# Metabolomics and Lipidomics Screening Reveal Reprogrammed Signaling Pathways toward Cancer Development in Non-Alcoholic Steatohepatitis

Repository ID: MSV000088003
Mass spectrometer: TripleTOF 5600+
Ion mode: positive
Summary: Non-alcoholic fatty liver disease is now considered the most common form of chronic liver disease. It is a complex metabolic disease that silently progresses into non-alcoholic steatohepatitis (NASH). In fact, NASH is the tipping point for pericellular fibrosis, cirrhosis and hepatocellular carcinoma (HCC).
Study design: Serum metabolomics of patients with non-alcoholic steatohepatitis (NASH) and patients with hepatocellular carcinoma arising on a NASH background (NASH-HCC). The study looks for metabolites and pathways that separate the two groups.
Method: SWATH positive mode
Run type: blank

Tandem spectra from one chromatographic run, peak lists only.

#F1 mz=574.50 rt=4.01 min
mz;intensity
59.061;16
112.895;100
114.890;46
207.047;23
221.084;92
223.081;24
260.758;24
262.759;79
264.756;31
282.044;32
295.105;42
296.114;30
326.822;20
336.690;72
338.687;32
355.076;56
357.064;15
360.703;31
370.127;29
371.096;16
372.663;18
394.665;22
466.543;41
475.004;26
482.552;24
486.569;36
490.544;33
510.578;25
535.187;37
549.490;25
551.228;25
557.601;19
558.105;26
562.561;19
563.104;19
563.574;61

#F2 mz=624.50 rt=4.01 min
mz;intensity
112.895;7
147.063;8
207.032;6
221.085;27
222.083;7
223.088;5
260.762;6
264.757;5
266.998;14
268.000;5
281.052;18
282.055;6
283.055;7
295.104;10
296.107;5
297.102;7
334.702;9
336.691;5
355.071;100
356.070;29
357.066;19
358.063;6
371.096;6
400.980;8
402.973;5
415.035;9
470.574;10
489.054;8
577.122;6
607.253;6
610.188;78
611.185;48
612.182;33
613.185;13
614.182;8
614.520;5

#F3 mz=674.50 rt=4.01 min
mz;intensity
112.896;13
114.899;7
221.086;37
222.078;10
223.078;15
260.758;12
262.763;16
264.756;11
281.052;18
295.104;14
297.114;9
318.711;9
336.687;9
338.687;15
341.025;36
342.016;19
343.018;13
344.004;9
355.080;48
356.060;13
356.078;13
357.080;10
362.704;16
371.101;23
372.663;15
401.979;10
429.092;100
430.096;61
488.546;7
489.033;7
504.574;11
558.505;20
560.533;32
604.492;16
646.437;19
672.403;44

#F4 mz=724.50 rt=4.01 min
mz;intensity
109.096;4
112.896;60
114.894;90
260.763;17
262.757;44
264.764;7
318.721;7
334.690;42
336.699;27
337.729;23
340.695;8
472.578;36
482.563;41
506.542;9
558.490;29
570.538;20
584.617;40
595.484;20
632.551;31
665.243;11
683.621;43
702.224;17
702.269;55
705.117;100
706.782;77
708.341;33
708.570;22
710.462;11
714.364;44

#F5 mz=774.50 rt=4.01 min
mz;intensity
112.896;18
114.892;12
207.040;6
221.094;12
264.748;9
281.050;29
334.693;14
336.691;15
341.023;4
355.071;11
396.659;9
415.038;7
429.099;7
430.093;5
461.951;7
472.565;12
484.558;15
486.555;15
503.112;25
560.493;8
562.496;16
568.529;11
574.583;8
620.447;17
634.414;9
654.519;9
748.346;6
751.401;6
757.219;12
758.218;100
759.220;81
760.219;86
761.212;19
761.278;9
762.182;16
768.335;6

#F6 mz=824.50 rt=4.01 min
mz;intensity
112.894;100
114.893;34
116.895;12
260.758;24
262.755;27
281.051;61
334.696;36
355.067;56
356.071;25
357.086;19
370.127;13
371.101;13
396.654;13
416.039;13
503.077;22
523.651;22
544.503;31
549.480;23
566.524;16
575.508;31
596.453;24
618.440;33
654.523;17
688.408;17
694.394;17
742.416;18
744.310;18
762.381;18
767.791;9
792.301;28
803.423;9
808.370;56
810.291;56
814.393;37
815.195;9
816.243;28

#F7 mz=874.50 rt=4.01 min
mz;intensity
112.892;100
114.893;36
116.891;16
188.831;8
206.891;11
213.843;11
260.760;30
262.744;18
262.760;18
334.683;27
336.684;34
338.693;14
482.555;25
486.550;41
537.565;35
550.501;26
560.486;27
576.511;36
595.529;9
615.494;37
617.510;9
632.432;71
638.390;28
670.411;29
675.426;19
687.404;29
698.393;10
712.459;10
745.320;41
777.381;21
844.239;33
851.407;98
857.467;44
859.768;44
861.579;33
864.263;22

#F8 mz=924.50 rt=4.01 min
mz;intensity
112.895;7
114.897;6
116.892;3
186.827;4
221.083;3
260.760;5
264.762;2
336.690;7
356.080;5
558.485;3
636.411;10
670.385;3
688.371;3
693.427;4
694.349;7
696.364;11
708.315;7
708.409;5
710.368;25
712.345;18
765.340;4
780.287;11
784.290;8
786.258;14
786.331;13
788.260;6
906.280;8
907.244;16
908.257;8
909.267;10
909.301;10
911.206;6
912.430;8
922.018;100

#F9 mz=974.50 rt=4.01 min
mz;intensity
112.897;51
114.895;22
262.766;12
410.673;22
560.483;43
562.484;43
604.479;18
708.367;48
712.316;29
844.239;32
846.260;32
854.199;32
856.251;74
858.198;21
858.239;32
860.211;32
862.267;11
911.210;44
916.235;88
916.401;44
918.185;55
928.265;22
934.109;100
936.126;34
951.197;34
952.234;11
953.215;45
953.341;34
954.685;11
958.227;56
962.224;17
966.297;57
967.145;45
968.194;23
972.087;62
972.224;57

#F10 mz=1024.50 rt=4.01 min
mz;intensity
112.896;59
114.893;10
188.824;5
256.823;6
334.700;20
336.702;7
488.583;58
542.511;26
558.495;9
560.453;27
562.477;18
634.438;38
638.422;19
678.410;39
682.418;19
706.367;25
708.382;20
710.380;30
712.334;40
784.311;21
786.282;42
800.324;42
840.227;22
856.198;11
858.249;11
896.181;78
930.172;11
1004.054;47
1004.703;70
1006.086;35
1008.077;100
1010.068;24
1012.116;71
1014.035;36
1018.064;48

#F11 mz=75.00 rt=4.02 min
mz;intensity
50.014;3
51.021;5
53.002;13
53.037;6
55.054;8
58.029;3
58.864;7
59.049;100
60.043;39
61.028;12
65.037;5
67.053;2
68.051;4
69.043;28
70.062;7
72.079;4
73.063;5

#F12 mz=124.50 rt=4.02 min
mz;intensity
53.040;15
55.055;43
58.066;49
59.049;67
60.050;16
65.039;70
67.054;46
69.070;28
71.048;31
72.080;18
73.065;62
77.039;60
79.054;48
80.051;18
81.070;63
83.050;22
91.055;55
92.056;16
93.062;31
94.045;17
95.053;18
95.086;16
103.058;17
105.074;19
106.066;19
107.084;19
108.082;23
109.012;25
109.069;20
117.070;28
118.086;100
119.064;16
119.090;17
121.031;52
121.065;16
122.071;18

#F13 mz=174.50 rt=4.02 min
mz;intensity
55.055;34
65.039;28
69.071;40
73.067;24
77.039;37
79.055;33
81.070;52
84.960;26
91.055;53
93.070;27
97.971;30
107.085;26
109.065;25
115.057;31
118.086;38
119.087;41
121.028;27
123.081;25
123.115;26
128.060;29
129.068;36
135.114;31
137.096;34
141.068;57
141.958;32
149.024;100
151.036;30
155.105;27
157.091;58
158.091;40
162.098;24
163.039;48
164.043;24
167.075;31
170.097;28
171.106;26

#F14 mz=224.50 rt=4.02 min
mz;intensity
69.069;19
77.037;15
83.085;10
91.053;18
105.069;11
111.116;15
119.086;17
121.029;15
121.099;11
129.067;31
131.085;14
133.101;14
135.117;16
141.001;13
145.101;20
149.024;69
149.134;13
150.027;12
159.066;21
161.096;12
169.083;11
177.057;13
177.129;18
203.144;18
205.159;100
206.163;24
207.031;11
207.173;13
211.160;11
214.090;18
217.103;14
217.158;13
217.196;12
219.176;31
220.182;45
221.187;12

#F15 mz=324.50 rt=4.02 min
mz;intensity
59.058;35
111.115;29
112.894;45
114.893;32
153.017;29
173.094;27
174.990;35
183.103;50
197.927;100
199.167;66
209.103;33
251.000;28
253.186;29
257.249;41
260.755;30
262.764;26
265.184;34
266.760;28
269.091;28
279.229;27
283.193;55
287.088;31
287.220;30
289.261;30
295.165;28
301.206;30
302.202;36
303.137;38
307.246;35
309.222;29
311.299;51
312.167;37
315.165;39
317.109;62
321.910;67
322.080;37

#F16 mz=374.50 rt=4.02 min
mz;intensity
73.047;19
147.070;3
149.025;14
199.927;4
207.035;4
250.969;11
252.968;2
265.023;5
267.002;70
267.137;2
268.003;23
268.998;15
269.997;3
281.055;12
282.056;3
283.051;4
285.011;7
341.096;2
351.933;2
355.072;100
356.074;48
357.070;33
358.074;11
359.063;4
371.104;48
372.106;22

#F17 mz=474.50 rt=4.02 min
mz;intensity
73.046;19
112.895;13
114.891;7
147.065;39
149.046;12
207.032;28
208.034;8
209.029;7
221.082;36
222.082;8
223.075;8
225.042;9
267.003;6
281.049;30
295.105;14
324.985;14
325.987;6
326.981;8
338.696;6
341.018;100
342.020;24
343.017;20
344.020;8
369.119;18
370.123;11
429.085;62
430.091;23
431.086;18
432.098;11
445.118;84
446.120;26
447.115;19
448.122;8
459.185;9
460.179;8
462.144;14

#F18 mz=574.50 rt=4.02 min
mz;intensity
112.893;75
114.890;29
207.033;39
221.084;42
222.084;47
223.085;30
260.758;32
262.752;46
264.753;32
270.770;38
281.044;22
282.050;45
295.113;34
334.692;43
336.688;67
338.678;37
340.696;25
355.071;25
356.070;25
369.136;38
370.112;48
371.108;100
372.663;35
475.012;36
490.580;22
496.592;22
533.519;69
534.178;70
548.412;31
551.202;31
552.185;23
552.214;43
553.203;23
562.233;24
563.561;36
565.362;71

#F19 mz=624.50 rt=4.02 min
mz;intensity
73.048;3
112.896;9
114.894;3
221.086;21
222.087;5
223.084;4
260.762;4
262.754;3
267.004;9
268.003;5
281.057;10
283.047;3
295.116;4
296.105;4
326.967;4
334.690;3
336.690;3
338.697;3
355.070;50
356.069;17
357.070;13
371.116;4
372.116;4
400.989;8
402.999;4
415.046;5
489.070;4
542.481;3
591.555;3
609.288;5
610.185;100
611.185;42
612.185;50
613.190;19
614.172;14
615.185;5

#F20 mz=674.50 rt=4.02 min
mz;intensity
112.897;21
114.892;17
206.091;10
212.846;23
221.089;28
223.085;19
260.768;17
262.765;13
267.004;11
281.060;12
295.108;24
336.687;13
340.689;9
341.019;76
342.015;10
343.014;19
355.073;54
356.079;13
371.103;22
372.661;10
374.656;10
388.753;10
403.013;14
429.094;100
430.099;53
431.084;12
486.572;19
488.540;26
495.258;19
508.601;15
622.334;13
637.102;9
663.414;18
666.416;13
669.164;18
670.389;13

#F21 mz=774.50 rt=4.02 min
mz;intensity
112.894;26
114.892;14
221.082;14
222.080;9
262.751;13
264.756;15
281.048;33
320.708;4
334.701;6
336.683;10
338.698;11
340.695;7
341.008;13
342.002;4
355.065;7
372.653;9
420.655;5
429.080;5
429.115;5
482.546;5
503.126;8
556.478;11
562.504;14
616.440;15
638.439;9
692.363;12
706.358;9
710.353;6
758.214;100
759.220;85
760.215;46
760.268;10
761.240;26
762.424;3
772.272;10
772.312;5

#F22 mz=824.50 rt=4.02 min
mz;intensity
112.894;82
114.891;52
221.086;34
262.756;66
264.752;24
282.047;15
320.718;33
336.688;39
338.687;50
341.021;28
342.686;22
355.077;77
356.075;34
374.655;23
464.559;19
484.559;100
486.547;20
511.535;27
530.519;21
560.482;43
573.622;43
582.484;22
586.517;29
588.482;29
612.407;30
636.414;23
674.502;16
692.386;40
706.346;32
708.337;16
746.350;25
772.286;33
801.483;34
804.396;17
819.268;34
820.749;34

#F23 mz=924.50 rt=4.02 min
mz;intensity
112.898;9
114.894;10
312.716;4
472.568;4
544.506;4
560.490;3
564.496;5
586.476;5
634.417;3
636.422;8
638.382;4
642.389;6
698.382;3
704.336;3
708.336;7
710.358;12
712.340;8
769.361;6
775.312;3
780.314;3
784.280;6
798.371;5
833.304;2
842.226;16
882.242;3
889.332;5
900.791;5
906.233;9
907.242;11
908.270;8
909.247;7
909.335;3
910.261;9
922.017;100

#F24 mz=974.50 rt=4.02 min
mz;intensity
112.895;35
114.894;23
336.682;17
340.680;26
558.481;52
618.444;23
690.358;33
706.331;58
711.524;25
712.353;25
782.278;31
810.311;18
829.279;27
830.271;41
840.219;18
842.253;14
852.231;18
856.210;46
858.253;46
860.224;46
862.173;46
888.242;19
909.216;38
912.199;38
922.213;100
926.308;28
934.135;19
936.126;29
952.230;38
953.625;38
956.188;39
962.131;19
966.227;39
968.106;39
968.205;34
972.263;29

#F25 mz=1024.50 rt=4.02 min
mz;intensity
112.894;49
114.891;29
260.767;29
262.759;29
484.556;35
486.544;60
558.502;26
562.479;83
634.406;31
638.413;54
696.353;29
706.346;42
708.377;51
710.353;54
712.350;81
716.358;30
860.208;40
878.202;27
879.199;27
928.162;27
934.137;27
972.158;42
974.153;28
996.104;28
1002.077;28
1004.075;57
1005.625;43
1006.079;75
1008.076;64
1010.071;100
1012.064;36
1012.131;28
1014.157;64
1016.076;36
1019.146;36
1021.086;54

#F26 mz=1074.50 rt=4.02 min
mz;intensity
112.895;73
114.895;27
116.893;5
260.764;15
486.525;20
710.319;12
748.292;50
755.335;12
766.329;13
842.230;40
900.168;27
920.180;41
932.133;56
986.082;100
992.065;43
1069.344;60

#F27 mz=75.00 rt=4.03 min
mz;intensity
51.021;2
53.001;16
53.038;7
55.054;8
56.048;2
58.878;3
59.049;100
60.044;36
60.082;2
60.987;4
61.027;13
61.041;4
65.036;5
67.053;3
69.043;24
70.061;6
72.082;3
73.064;4

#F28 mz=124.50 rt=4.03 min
mz;intensity
51.024;22
53.038;15
55.017;21
55.054;40
57.034;26
58.065;55
59.049;100
65.039;79
67.054;36
69.069;39
72.082;17
73.064;56
77.039;79
78.037;15
79.053;46
80.050;16
81.069;44
83.047;15
83.085;19
89.061;20
91.055;59
93.062;37
103.053;20
105.067;23
106.067;13
107.085;20
109.013;23
109.071;18
115.061;17
117.066;17
118.085;85
119.088;25
121.029;42
121.071;17
121.098;15
122.094;15

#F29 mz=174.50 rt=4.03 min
mz;intensity
55.054;40
65.040;27
67.055;24
69.069;45
73.066;31
77.039;36
79.055;34
81.071;64
91.056;60
93.069;33
95.086;37
107.086;40
111.080;25
115.056;52
117.068;35
118.087;51
123.116;26
125.987;31
128.064;33
129.068;30
133.026;33
133.101;27
135.106;63
139.113;31
141.959;38
145.100;28
149.024;100
151.037;30
151.112;29
153.126;25
155.095;27
157.075;27
157.121;25
161.096;56
163.042;52
163.118;47

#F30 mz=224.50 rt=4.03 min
mz;intensity
57.071;14
69.070;24
77.039;12
81.070;11
91.054;13
93.070;16
109.101;12
111.116;16
119.086;12
121.028;13
121.065;11
129.070;24
131.082;11
133.099;14
135.116;17
141.000;20
145.101;13
149.023;73
149.132;10
153.129;15
155.079;11
158.025;14
159.066;18
165.058;15
173.088;12
177.054;19
177.128;28
203.139;10
205.159;100
206.162;11
207.033;15
210.148;11
217.160;11
217.193;14
219.173;30
220.180;34

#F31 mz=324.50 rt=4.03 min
mz;intensity
55.052;27
59.060;69
69.070;46
91.052;36
95.083;30
96.947;33
98.982;53
111.116;45
112.894;100
114.892;49
121.063;28
135.081;35
135.117;24
151.143;27
165.071;25
169.106;29
173.097;42
174.993;28
175.076;29
181.094;33
197.927;90
199.164;31
223.086;45
223.153;29
237.198;36
251.000;48
265.102;40
275.131;51
281.051;26
281.217;28
293.208;28
305.144;29
305.285;29
311.147;39
315.231;27
318.203;30

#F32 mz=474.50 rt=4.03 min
mz;intensity
73.047;10
114.892;6
147.064;30
148.066;6
149.040;12
207.033;19
221.084;35
222.086;8
223.068;15
281.048;17
295.103;23
297.101;7
324.987;11
341.017;100
342.019;32
343.014;25
344.021;8
355.068;7
359.031;9
369.120;26
370.122;10
371.121;8
429.086;64
430.084;32
431.089;28
432.089;8
443.143;6
445.117;75
446.121;42
447.118;19
448.115;11
449.111;7
459.164;14
462.148;19
463.137;12
464.145;6

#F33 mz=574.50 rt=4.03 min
mz;intensity
112.897;57
114.894;27
212.846;15
214.849;29
221.085;100
222.087;34
223.082;27
260.765;16
262.761;43
264.755;25
266.746;31
282.064;30
285.041;17
295.107;13
296.117;22
326.736;18
334.698;32
336.697;46
338.689;23
349.124;14
355.077;41
370.136;15
371.128;29
390.085;15
486.566;17
534.198;23
535.201;17
536.171;23
551.234;30
552.224;15
552.488;41
553.524;30
554.561;24
555.516;18
557.552;24
560.503;24

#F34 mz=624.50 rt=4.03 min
mz;intensity
112.897;6
114.892;4
147.065;4
221.084;17
223.082;3
239.103;2
260.762;4
262.759;3
267.003;9
281.055;6
282.052;4
295.100;5
334.687;4
336.691;3
338.693;4
355.073;47
356.076;21
357.072;19
358.063;3
359.067;6
369.120;3
370.651;3
371.104;10
400.989;11
415.036;3
560.523;3
577.156;4
594.178;3
608.270;4
610.190;100
611.183;54
612.191;36
613.180;4
613.217;3
614.186;10
615.174;10

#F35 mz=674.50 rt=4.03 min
mz;intensity
73.046;13
112.894;52
114.892;26
147.070;11
207.035;20
221.085;48
223.080;9
244.789;12
260.764;23
262.762;20
264.756;12
267.000;18
281.054;10
295.097;13
316.790;9
334.687;11
336.692;36
338.686;29
341.016;100
342.019;45
343.011;45
355.074;60
357.068;24
382.684;15
420.656;10
429.083;70
430.088;30
431.086;26
432.093;10
490.527;21
506.552;11
550.546;9
582.505;24
640.475;10
644.463;19
660.429;10

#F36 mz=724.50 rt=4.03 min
mz;intensity
112.892;40
114.890;40
241.088;5
260.768;38
262.755;16
334.693;50
336.680;100
338.684;50
340.686;28
356.086;13
392.661;20
457.313;22
482.567;34
486.557;45
508.525;15
512.542;8
520.510;12
556.512;32
562.501;8
570.536;53
622.462;8
632.413;43
634.421;9
636.472;9
661.501;17
706.117;54
710.290;27
710.380;59

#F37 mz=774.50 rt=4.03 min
mz;intensity
112.895;31
114.892;27
221.084;12
260.750;17
264.763;18
281.048;46
283.042;13
336.682;21
341.034;40
415.029;3
419.029;7
429.082;35
431.069;10
464.535;21
470.569;10
484.537;4
486.572;11
488.561;5
503.097;41
504.108;25
505.110;27
506.095;14
544.523;7
558.479;15
561.534;15
698.412;17
706.366;4
710.369;17
712.369;4
758.212;100
759.207;40
759.248;9
760.214;58
761.236;18
770.303;18
772.307;13

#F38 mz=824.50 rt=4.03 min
mz;intensity
112.897;100
114.895;47
188.836;7
262.767;36
334.695;54
336.695;77
338.675;9
355.080;79
357.071;14
369.109;28
470.576;64
490.568;33
554.714;46
571.615;35
626.633;37
635.571;49
684.590;26
698.356;39
710.388;13
720.443;39
730.627;27
732.338;27
808.367;56
814.347;42

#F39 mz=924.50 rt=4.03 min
mz;intensity
112.895;26
114.890;18
336.691;8
338.678;14
429.089;14
464.565;10
558.486;7
618.448;8
632.427;15
636.425;8
640.408;8
686.379;8
688.423;16
694.383;12
706.344;12
708.337;18
710.346;90
712.327;41
716.344;20
765.352;13
768.289;8
772.405;38
782.288;34
784.264;9
786.272;19
795.433;21
896.207;9
906.259;18
907.260;16
907.531;18
910.255;18
912.226;23
921.954;12
922.013;100
922.286;9
923.000;28

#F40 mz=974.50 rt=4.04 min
mz;intensity
112.894;65
114.891;55
262.752;16
276.860;17
295.090;9
336.692;14
338.701;14
369.104;39
692.401;13
698.360;13
708.376;58
710.336;27
712.331;20
714.349;27
752.366;7
774.373;21
808.299;7
820.268;7
844.257;7
856.219;81
858.225;22
860.239;15
869.278;15
882.184;15
900.254;15
912.286;31
914.163;15
916.147;100
920.108;31
930.126;15
930.199;23
932.144;89
943.018;8
953.137;16
962.197;24
962.272;16
